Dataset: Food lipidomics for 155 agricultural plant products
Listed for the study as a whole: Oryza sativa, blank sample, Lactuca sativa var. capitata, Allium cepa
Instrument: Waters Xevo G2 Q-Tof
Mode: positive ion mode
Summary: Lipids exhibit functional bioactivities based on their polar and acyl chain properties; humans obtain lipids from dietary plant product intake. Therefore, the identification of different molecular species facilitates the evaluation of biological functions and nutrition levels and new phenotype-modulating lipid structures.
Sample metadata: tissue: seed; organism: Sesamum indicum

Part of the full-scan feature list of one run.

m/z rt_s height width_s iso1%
228.199 3 1.3e3 2 -
151.097 5 4.7e2 2 -
193.146 5 4.5e2 3 -
188.962 6 1.5e3 8 -
215.023 6 4.8e2 3 -
147.983 6 4.0e2 3 -
185.126 7 8.6e2 1 -
267.150 7 3.9e2 5 -
125.931 8 5.4e2 3 -
151.099 9 4.2e2 3 -
279.162 9 5.7e2 6 -
121.126 9 4.7e2 2 -
147.988 9 6.7e2 2 -
145.985 9 5.9e2 4 -
193.148 10 5.0e2 4 -
103.952 10 4.6e2 2 -
258.115 11 5.1e2 2 -
279.086 11 9.6e2 2 -
418.240 11 5.3e2 1 -
188.959 11 1.5e3 10 -
391.284 11 8.2e2 3 -
199.177 11 7.0e2 2 -
182.986 11 5.8e2 2 -
420.332 11 5.2e2 2 -
279.167 12 4.7e2 2 -
152.079 12 4.5e2 1 -
145.993 12 4.7e2 2 -
198.163 13 4.2e2 2 -
226.954 14 7.1e2 2 -
203.059 15 6.7e2 2 -
218.071 15 4.6e2 3 -
268.102 15 3.9e2 2 -
119.091 15 1.3e3 6 -
134.120 15 1.3e3 3 -
228.199 15 9.1e2 7 -
127.043 15 6.7e2 3 -
107.068 15 6.5e2 6 -
155.057 15 4.8e2 2 -
139.047 15 4.2e2 3 -
177.059 15 4.1e2 4 -
